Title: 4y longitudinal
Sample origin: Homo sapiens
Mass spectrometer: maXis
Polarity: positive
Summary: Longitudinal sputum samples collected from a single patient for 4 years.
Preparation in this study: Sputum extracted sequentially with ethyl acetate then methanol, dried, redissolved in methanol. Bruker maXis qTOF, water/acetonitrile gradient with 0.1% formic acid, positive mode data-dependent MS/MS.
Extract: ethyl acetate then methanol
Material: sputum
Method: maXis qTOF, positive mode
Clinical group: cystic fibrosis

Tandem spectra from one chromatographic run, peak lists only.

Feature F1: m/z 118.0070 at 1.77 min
89.467 (999), 97.987 (514), 98.456 (928), 98.974 (742), 116.465 (899)

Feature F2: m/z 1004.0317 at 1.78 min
439.417 (73), 539.387 (174), 644.037 (81), 872.626 (136), 900.656 (58), 912.526 (86), 922.014 (101), 925.516 (91), 934.553 (91), 940.202 (81), 943.916 (76), 943.992 (999), 944.103 (187), 944.393 (55), 945.000 (116), 946.002 (61), 946.449 (55), 946.847 (73), 947.018 (61), 947.637 (61), 950.433 (78), 955.501 (63)

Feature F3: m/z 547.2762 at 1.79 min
173.130 (999), 174.131 (349), 196.081 (418), 212.105 (314), 225.095 (320), 230.117 (459), 240.096 (308), 241.083 (563), 242.142 (337), 258.110 (320), 319.953 (360), 329.154 (616), 359.872 (343), 412.847 (302), 419.457 (679), 419.832 (354), 432.887 (325), 442.133 (308), 456.824 (412), 458.216 (389), 475.823 (407), 500.899 (314)

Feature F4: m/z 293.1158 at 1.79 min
115.088 (699), 118.992 (681), 134.941 (619), 143.124 (690), 196.929 (610), 198.073 (601), 215.890 (955), 230.931 (999), 230.952 (637), 231.932 (813), 232.926 (707), 240.939 (610), 242.914 (619), 247.116 (619), 261.035 (619), 261.923 (610), 267.037 (654), 270.920 (946), 271.937 (769), 276.916 (637), 279.003 (628), 290.091 (628)

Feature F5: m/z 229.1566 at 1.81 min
110.070 (854), 116.073 (475), 117.935 (556), 120.980 (508), 128.935 (483), 134.921 (556), 140.960 (999), 152.954 (500), 155.922 (572), 158.921 (483), 158.971 (475), 162.006 (588), 170.921 (532), 177.904 (548), 186.941 (475), 187.930 (677), 190.923 (540), 191.951 (491), 194.909 (467), 200.944 (959), 224.892 (588), 226.902 (475)

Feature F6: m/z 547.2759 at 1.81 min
101.070 (858), 147.113 (322), 173.132 (999), 201.125 (598), 213.095 (322), 218.171 (327), 225.122 (378), 231.109 (344), 240.096 (327), 241.085 (564), 312.117 (339), 329.152 (361), 329.186 (350), 335.149 (333), 347.167 (356), 366.658 (361), 392.789 (372), 415.821 (356), 420.846 (474), 438.929 (339), 460.951 (367), 477.100 (356)

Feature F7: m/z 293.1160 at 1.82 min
132.102 (618), 139.056 (652), 166.085 (711), 174.951 (584), 214.916 (584), 224.111 (550), 224.904 (576), 229.931 (745), 230.928 (660), 231.942 (601), 241.938 (804), 242.104 (703), 244.940 (643), 248.934 (652), 260.926 (779), 261.923 (593), 267.912 (610), 269.916 (999), 270.901 (940), 272.903 (626), 275.061 (626), 281.088 (703)

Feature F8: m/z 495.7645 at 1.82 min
127.085 (681), 155.083 (999), 318.186 (335), 347.224 (447), 348.832 (424), 358.884 (329), 358.986 (312), 367.879 (368), 380.874 (419), 385.249 (346), 388.362 (324), 388.837 (329), 394.823 (329), 395.243 (553), 401.798 (357), 403.895 (346), 413.831 (301), 418.720 (363), 419.220 (335), 438.333 (307), 456.697 (346), 467.258 (324)

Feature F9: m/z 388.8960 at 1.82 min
135.936 (561), 136.990 (495), 143.119 (908), 155.080 (495), 183.954 (586), 195.068 (503), 197.950 (553), 221.929 (520), 273.848 (545), 290.903 (503), 292.906 (561), 294.900 (644), 299.903 (603), 312.915 (999), 319.174 (495), 326.926 (561), 328.897 (636), 335.218 (495), 336.933 (553), 354.205 (644), 367.860 (512), 377.240 (603)

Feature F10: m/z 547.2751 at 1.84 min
115.957 (454), 129.066 (440), 173.130 (999), 213.086 (719), 230.114 (440), 239.147 (440), 240.106 (615), 258.113 (747), 310.102 (447), 313.172 (440), 329.149 (957), 329.184 (824), 330.135 (580), 342.140 (440), 347.180 (489), 379.466 (545), 386.805 (475), 412.443 (482), 418.467 (496), 419.445 (468), 420.346 (468), 445.815 (440)

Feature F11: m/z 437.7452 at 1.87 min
129.100 (837), 143.079 (598), 155.081 (999), 187.104 (615), 241.934 (640), 252.133 (563), 308.915 (495), 312.173 (529), 328.006 (546), 329.890 (512), 332.846 (538), 334.861 (512), 336.359 (504), 337.375 (529), 338.205 (538), 344.848 (615), 346.016 (589), 368.887 (580), 369.859 (512), 372.139 (572), 396.862 (538), 434.670 (512)

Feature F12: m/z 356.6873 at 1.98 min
138.069 (465), 146.089 (604), 169.011 (457), 172.115 (542), 173.934 (519), 179.967 (449), 201.963 (589), 224.057 (488), 230.931 (999), 232.928 (681), 248.943 (697), 249.163 (519), 252.065 (573), 256.135 (488), 260.915 (550), 261.923 (503), 276.184 (480), 294.876 (573), 312.162 (503), 314.879 (488), 331.896 (643), 339.161 (519)

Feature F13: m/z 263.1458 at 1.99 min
104.057 (580), 116.932 (555), 119.040 (623), 134.942 (760), 140.008 (546), 160.985 (529), 162.945 (546), 165.954 (572), 170.040 (555), 172.969 (538), 177.920 (546), 180.947 (623), 183.078 (589), 206.088 (538), 208.932 (589), 214.923 (555), 224.939 (546), 229.156 (563), 230.931 (580), 237.953 (999), 246.931 (897), 256.961 (879)

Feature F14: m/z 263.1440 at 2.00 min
106.968 (350), 115.103 (390), 125.973 (339), 128.107 (373), 134.940 (528), 143.126 (362), 155.996 (517), 165.959 (431), 172.117 (362), 182.930 (350), 183.957 (695), 194.909 (379), 196.957 (390), 200.954 (339), 203.050 (402), 219.944 (402), 220.910 (551), 221.920 (385), 230.932 (999), 231.130 (660), 244.940 (385), 260.922 (350)

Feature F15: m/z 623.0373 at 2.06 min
101.988 (306), 102.059 (256), 201.124 (246), 226.128 (276), 248.984 (251), 294.050 (256), 345.177 (231), 376.216 (291), 413.997 (251), 421.179 (301), 424.490 (256), 433.819 (432), 437.800 (261), 477.992 (397), 479.377 (301), 489.529 (331), 516.827 (301), 526.221 (266), 540.012 (522), 550.804 (346), 584.754 (241), 623.038 (999)

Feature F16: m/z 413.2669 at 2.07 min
129.102 (532), 274.891 (846), 294.894 (467), 302.143 (627), 308.883 (605), 319.888 (467), 325.172 (474), 331.218 (627), 334.865 (635), 338.916 (751), 339.224 (620), 348.226 (489), 352.875 (700), 360.393 (467), 369.958 (496), 370.882 (999), 371.882 (481), 388.851 (539), 389.377 (481), 389.892 (715), 393.235 (518), 402.852 (525)

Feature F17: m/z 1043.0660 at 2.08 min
122.057 (999), 123.060 (304), 325.287 (215), 772.333 (309), 831.568 (99), 847.002 (149), 851.613 (210), 899.062 (326), 943.096 (315), 944.012 (541), 944.995 (403), 945.934 (44), 956.701 (149)

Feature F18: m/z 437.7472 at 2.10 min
138.058 (639), 155.083 (999), 260.919 (684), 303.371 (567), 308.911 (585), 315.858 (585), 320.049 (567), 320.901 (612), 327.905 (585), 342.159 (666), 343.857 (585), 351.029 (711), 357.840 (576), 357.880 (621), 361.187 (747), 362.421 (594), 372.858 (630), 380.200 (657), 384.901 (567), 386.942 (657), 394.836 (630), 398.343 (576)

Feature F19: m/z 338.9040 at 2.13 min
120.080 (628), 127.086 (557), 143.999 (566), 153.952 (619), 161.071 (592), 162.118 (530), 165.060 (513), 237.056 (592), 242.901 (690), 261.910 (521), 268.936 (716), 275.157 (539), 281.886 (566), 284.883 (530), 290.159 (654), 290.895 (999), 294.896 (654), 298.889 (681), 310.712 (539), 321.033 (548), 325.865 (566), 337.280 (645)

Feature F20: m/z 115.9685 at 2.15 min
66.767 (115), 88.933 (346), 110.973 (999)

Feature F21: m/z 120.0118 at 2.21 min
106.076 (913), 116.935 (999)

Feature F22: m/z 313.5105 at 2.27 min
140.036 (342), 195.096 (342), 215.142 (668), 221.923 (342), 222.888 (400), 237.887 (342), 242.929 (447), 251.904 (368), 252.093 (447), 255.101 (337), 255.880 (994), 256.881 (337), 261.898 (379), 263.904 (342), 269.922 (363), 273.893 (862), 276.912 (820), 281.779 (379), 291.895 (536), 294.925 (999), 296.910 (352), 308.918 (405)

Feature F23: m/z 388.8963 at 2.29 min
102.055 (489), 149.023 (622), 168.066 (475), 241.088 (622), 243.139 (496), 264.892 (517), 278.926 (454), 291.903 (475), 292.894 (643), 296.180 (454), 299.226 (559), 299.902 (510), 312.907 (873), 318.801 (517), 329.374 (496), 339.400 (545), 339.891 (468), 352.888 (566), 352.974 (468), 360.375 (461), 368.899 (524), 370.890 (999)

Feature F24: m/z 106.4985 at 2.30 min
106.064 (999)

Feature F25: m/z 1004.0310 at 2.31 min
203.059 (223), 457.335 (154), 712.713 (111), 756.826 (108), 789.048 (204), 796.670 (108), 810.650 (177), 846.707 (111), 875.621 (88), 926.709 (69), 943.991 (999), 944.131 (165), 944.185 (184), 944.986 (534), 945.567 (138), 945.708 (108), 946.017 (146), 956.258 (42)

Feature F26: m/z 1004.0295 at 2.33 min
135.000 (133), 777.979 (146), 788.702 (86), 824.198 (167), 834.331 (102), 851.625 (162), 871.750 (136), 874.091 (141), 874.809 (141), 892.747 (63), 907.903 (89), 938.994 (47), 943.995 (999), 944.839 (52), 944.949 (115), 945.003 (167), 945.089 (107), 945.983 (44), 947.527 (55), 959.418 (57), 960.645 (76)

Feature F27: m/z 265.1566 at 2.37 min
98.061 (196), 103.054 (333), 116.932 (193), 120.082 (999), 121.082 (396), 134.943 (196), 152.912 (203), 152.951 (366), 154.962 (243), 167.996 (186), 180.994 (203), 193.958 (203), 203.933 (226), 207.894 (226), 207.963 (196), 211.043 (196), 216.923 (216), 218.935 (210), 223.947 (236), 230.927 (193), 236.950 (416), 237.887 (213)

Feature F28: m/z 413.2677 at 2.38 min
110.071 (496), 254.891 (489), 259.260 (663), 265.138 (510), 272.910 (496), 273.054 (503), 276.909 (503), 292.907 (839), 297.909 (897), 306.102 (481), 307.343 (474), 310.877 (663), 316.857 (613), 332.865 (722), 334.864 (999), 348.371 (576), 352.875 (642), 364.869 (489), 368.886 (766), 371.886 (576), 380.867 (496), 388.893 (481)

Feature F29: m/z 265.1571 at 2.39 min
103.054 (414), 120.082 (999), 121.082 (151), 134.944 (241), 141.105 (135), 154.900 (161), 180.919 (166), 186.025 (138), 186.082 (166), 200.953 (148), 202.900 (188), 210.892 (183), 212.923 (153), 221.926 (143), 230.932 (163), 234.919 (156), 234.959 (146), 237.019 (176), 239.934 (286), 252.925 (173), 254.053 (138), 262.023 (146)

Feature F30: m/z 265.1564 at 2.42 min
91.057 (112), 103.055 (178), 108.012 (96), 110.071 (106), 118.062 (96), 120.082 (999), 121.086 (122), 129.104 (95), 134.946 (87), 144.930 (90), 155.919 (95), 194.914 (96), 196.929 (92), 198.935 (116), 200.924 (116), 203.916 (86), 212.917 (149), 216.945 (211), 217.064 (105), 228.894 (123), 236.955 (153), 254.936 (96)
